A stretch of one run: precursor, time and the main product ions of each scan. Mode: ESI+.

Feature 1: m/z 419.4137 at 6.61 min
strong (>30%): 121.009 167.012 221.137 224.055 246.994 276.933 284.259 350.665 359.759 379.276 388.245 399.003 417.258 417.370

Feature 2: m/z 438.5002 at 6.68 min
strong (>30%): 109.103 132.099 133.106 165.165 188.097 227.139 235.165 251.786 280.244 282.992 312.128 357.351 391.191 426.221

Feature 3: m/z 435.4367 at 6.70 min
strong (>30%): 114.089 177.110 188.097 255.236 277.264 294.214 338.739 340.709 347.990 351.205 352.200 415.262 421.273 424.296

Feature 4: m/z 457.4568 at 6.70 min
strong (>30%): 154.098 228.082 232.126 277.148 340.221 354.730 373.208 424.273 424.762 454.239 454.294 455.203 455.244 455.759

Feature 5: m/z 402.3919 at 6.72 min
strong (>30%): 199.120 259.132 274.168 283.264 283.290 307.177 320.145 340.034 364.205 383.036 391.263 399.315 399.754 400.324

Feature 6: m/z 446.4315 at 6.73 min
strong (>30%): 100.018 224.079 255.137 259.892 294.061 299.835 305.867 379.098 383.858 431.851 435.805 443.332 443.389 444.338

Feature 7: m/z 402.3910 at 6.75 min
strong (>30%): 245.158 256.882 283.256 329.057 336.973 339.843 345.219 378.888 383.184 385.185 391.266 399.297 400.306 400.417

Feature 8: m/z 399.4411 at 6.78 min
strong (>30%): 145.019 151.109 198.151 232.945 254.991 283.260 291.212 296.297 300.970 309.994 338.344 341.238 397.104 397.299

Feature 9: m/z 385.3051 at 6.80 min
strong (>30%): 101.912 283.263 316.991 327.248 335.196 342.209 343.220 355.364 361.220 366.359 383.183 383.215 383.242 383.332

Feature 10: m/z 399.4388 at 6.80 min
strong (>30%): 111.078 132.983 206.137 213.219 239.262 262.996 305.238 308.298 311.218 318.374 333.297 382.401 396.986 397.251

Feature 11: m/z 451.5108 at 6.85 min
strong (>30%): 142.933 177.111 197.066 221.133 257.245 283.178 311.932 354.191 381.185 383.183 384.182 385.176 427.212 440.253

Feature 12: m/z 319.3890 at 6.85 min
strong (>30%): 88.999 125.126 133.084 151.093 201.999 213.234 220.998 291.107 317.219
medium (5-30%): 131.081 184.889 223.046 301.095 317.190

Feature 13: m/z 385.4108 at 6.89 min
strong (>30%): 383.186
medium (5-30%): 173.073 182.182 198.059 222.147 253.769 300.083 313.209 324.324 334.665 340.169 351.895 359.332 374.825

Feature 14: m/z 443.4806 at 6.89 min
strong (>30%): 163.024 171.100 241.774 326.967 347.252 349.176 350.892 379.679 382.157 385.170 390.786 407.718 441.142 441.229

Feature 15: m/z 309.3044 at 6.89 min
strong (>30%): 99.075 115.047 137.003 222.161 247.235 250.140 253.209 267.192 277.032 290.160 304.036 307.094

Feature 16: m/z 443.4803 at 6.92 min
strong (>30%): 199.130 229.044 265.283 273.859 308.976 309.280 311.247 314.107 315.191 353.169 357.927 376.313 406.121 441.276

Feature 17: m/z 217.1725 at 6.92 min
strong (>30%): 91.920 107.082 146.001 148.035 174.987 178.106 215.051 215.086 217.172
medium (5-30%): 132.992 196.993

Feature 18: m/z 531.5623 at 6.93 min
strong (>30%): 133.086 146.093 188.171 239.234 319.181 327.204 358.126 475.374 501.864 506.291 528.321 529.354 529.818 530.042

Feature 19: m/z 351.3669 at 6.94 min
strong (>30%): 99.059 115.032 132.002 142.125 146.056 218.178 229.035 306.957 321.221 331.288 349.178 349.263
medium (5-30%): 313.293 316.234

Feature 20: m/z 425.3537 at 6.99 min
strong (>30%): 121.064 127.171 179.949 209.044 225.096 245.003 272.915 324.328 347.204 365.188 368.767 405.251 423.227 423.345

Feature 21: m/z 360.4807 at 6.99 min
strong (>30%): 121.053 134.998 168.065 171.009 172.041 185.072 214.890 227.781 258.867 268.303 319.167 340.027 341.305 358.281

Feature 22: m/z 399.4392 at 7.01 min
strong (>30%): 311.293
medium (5-30%): 79.876 97.063 243.911 253.136 267.124 283.200 285.018 300.860 312.293 315.159 333.767 357.148 365.884

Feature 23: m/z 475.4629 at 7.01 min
strong (>30%): 261.174 270.979 312.311 315.657 325.688 326.719 331.701 384.744 385.173 407.192 440.750 443.222 450.930 473.340

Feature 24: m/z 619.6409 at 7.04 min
strong (>30%): 146.028 177.115 232.129 315.032 440.302 470.886 498.744 542.659 552.877 593.739 593.943 597.522 614.574 616.909

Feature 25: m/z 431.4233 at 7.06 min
strong (>30%): 147.078 226.947 227.052 311.293 311.341 312.294 340.364 350.221 388.002 415.339 425.281 428.965 429.266 429.308

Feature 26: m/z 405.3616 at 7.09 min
strong (>30%): 325.268
medium (5-30%): 133.104 239.099 251.076 319.184 323.232 324.385 326.275 327.276 333.087 345.245 347.968 378.334 403.089

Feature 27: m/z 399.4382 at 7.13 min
strong (>30%): 107.870 224.105 228.100 267.169 283.260 288.144 288.884 297.054 308.920 311.290 327.154 372.210 397.274 397.343

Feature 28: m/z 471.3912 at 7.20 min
strong (>30%): 142.933 195.121 221.139 247.012 279.126 308.224 349.019 398.883 426.862 431.251 432.115 446.730 460.426 469.375

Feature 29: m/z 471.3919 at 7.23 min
strong (>30%): 111.082 142.937 174.027 184.940 205.096 270.977 335.036 335.094 344.868 428.228 444.202 447.812 469.255 469.383

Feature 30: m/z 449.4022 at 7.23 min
strong (>30%): 369.298 370.306
medium (5-30%): 173.123 174.936 241.199 291.236 317.289 341.039 349.242 365.845 371.299 416.759 447.276 447.339

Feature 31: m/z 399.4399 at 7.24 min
strong (>30%): 115.084 135.000 246.078 285.068 296.287 310.306 312.262 328.830 353.386 363.288 370.381 380.288 393.059 397.267

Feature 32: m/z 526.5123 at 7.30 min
strong (>30%): 129.052 142.935 146.093 174.090 241.075 385.279 390.967 450.912 457.490 484.218 493.819 509.924 515.349 524.865

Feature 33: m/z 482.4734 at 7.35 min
strong (>30%): 133.097 166.093 207.041 221.151 293.117 316.273 397.192 413.452 437.768 461.799 474.295 479.828 480.133 480.352

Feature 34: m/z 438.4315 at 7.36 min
strong (>30%): 95.086 239.145 329.191 338.271 340.206 353.266 399.285 415.181 417.776 421.379 422.364 427.293 427.792 435.771

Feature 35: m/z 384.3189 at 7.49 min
strong (>30%): 144.979 205.096 270.975 272.065 273.070 284.235 296.139 315.003 339.358 341.227 351.335 364.191 369.144 369.416

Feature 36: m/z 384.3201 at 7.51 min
strong (>30%): 135.000 196.764 203.906 255.115 262.274 264.952 272.067 300.721 313.391 317.891 338.350 368.392 382.351 384.323

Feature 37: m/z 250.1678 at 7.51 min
strong (>30%): 232.073
medium (5-30%): 82.037 105.033 158.962 176.065 177.065 181.061 202.061 203.066 204.078 205.076 205.963 206.097 233.076

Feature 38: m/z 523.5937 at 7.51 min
strong (>30%): 133.085 177.108 185.891 241.254 269.170 285.274 286.275 290.126 311.812 327.198 329.302 330.300 465.139 521.332

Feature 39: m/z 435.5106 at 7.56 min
strong (>30%): 133.081 157.118 178.111 195.082 198.235 239.151 241.254 252.882 281.798 285.274 286.292 329.302 348.317 408.212

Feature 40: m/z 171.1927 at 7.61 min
strong (>30%): 104.984 111.009 127.106 130.957 140.977 167.151

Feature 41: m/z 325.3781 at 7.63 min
strong (>30%): 151.182 169.070 178.029 211.199 261.173 261.816 267.172 270.068 285.290 292.143 296.238 304.265 316.874 323.232

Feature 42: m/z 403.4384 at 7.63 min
strong (>30%): 171.136
medium (5-30%): 102.000 107.084 109.857 171.894 172.138 265.964 270.971 313.204 361.182 383.125 385.345 401.374
weak (<5%): 171.172

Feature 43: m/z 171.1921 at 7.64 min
strong (>30%): 111.128

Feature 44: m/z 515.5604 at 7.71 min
strong (>30%): 188.122 239.154 291.144 308.294 311.183 311.278 313.279 333.130 359.023 458.861 467.223 495.177 508.429 513.352

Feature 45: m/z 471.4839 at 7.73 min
strong (>30%): 155.916 173.076 201.151 250.890 255.198 270.982 336.123 364.815 379.295 393.813 405.331 433.076 451.234 452.333

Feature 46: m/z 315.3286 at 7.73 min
strong (>30%): 114.032 133.072 135.000 201.148 216.073 274.175 313.213
medium (5-30%): 235.134 246.856

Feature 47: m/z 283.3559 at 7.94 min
strong (>30%): 80.075 95.089 111.080 125.092 126.909 127.105 143.101 153.163 168.969 205.193 232.251 247.245 265.249 266.266

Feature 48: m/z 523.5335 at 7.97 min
strong (>30%): 177.067 265.144 270.154 325.777 385.935 408.844 409.150 484.954 490.817 499.304 500.309 511.557 515.050 521.347

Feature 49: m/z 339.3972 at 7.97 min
strong (>30%): 112.959 134.996 247.235 268.097 271.129 281.078 285.199 293.277 297.274 321.196 337.090

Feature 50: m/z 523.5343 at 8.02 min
strong (>30%): 111.074 226.054 243.121 267.058 270.320 381.296 385.329 399.216 420.227 488.544 489.195 498.245 521.333 521.398

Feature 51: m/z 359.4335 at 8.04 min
strong (>30%): 267.265 341.303
medium (5-30%): 95.087 101.010 111.115 137.110 151.142 153.163 155.181 226.956 227.238 268.271 286.285 342.305

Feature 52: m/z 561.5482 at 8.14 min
strong (>30%): 135.004 150.977 287.074 432.264 461.777 474.958 492.847 516.754 527.041 550.895 558.882 558.985 559.379 559.920

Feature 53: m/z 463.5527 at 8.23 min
strong (>30%): 133.083 239.147 298.163 397.327
medium (5-30%): 141.164 173.073 204.973 215.086 225.253 226.953 272.113 315.177 381.149 403.279

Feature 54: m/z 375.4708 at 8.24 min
strong (>30%): 151.094 373.263
medium (5-30%): 127.144 134.086 135.000 207.176 216.905 242.846 263.862 271.073 289.954 313.321 331.263 331.313

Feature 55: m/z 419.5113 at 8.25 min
strong (>30%): 111.120 133.085 135.088 159.972 195.126 195.188 196.126 240.156 307.247 314.319 353.296 381.302 417.244 417.309

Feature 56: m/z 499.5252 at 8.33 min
strong (>30%): 158.960 181.072 219.842 226.951 275.108 347.901 362.924 364.974 420.380 431.921 437.846 479.962 495.829 496.322

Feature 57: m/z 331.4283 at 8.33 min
strong (>30%): 113.130 128.144 141.161 198.229 241.746 242.877 255.261 271.240 282.962 289.165
medium (5-30%): 285.357

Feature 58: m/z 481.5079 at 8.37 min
strong (>30%): 120.000 150.017 203.920 215.022 269.297 271.126 295.219 313.769 322.181 326.895 335.317 422.859 470.949 479.968

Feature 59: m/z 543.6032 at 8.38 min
strong (>30%): 124.984 135.006 151.094 193.014 224.976 270.973 352.041 352.295 477.159 488.342 512.043 526.562 535.894 540.876

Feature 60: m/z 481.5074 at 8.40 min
strong (>30%): 205.033 270.983 272.179 315.216 351.101 353.162 367.194 463.806 467.787 478.151 479.231 479.365 479.374 479.972

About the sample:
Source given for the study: Homo sapiens
Acquired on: maXis
Dataset: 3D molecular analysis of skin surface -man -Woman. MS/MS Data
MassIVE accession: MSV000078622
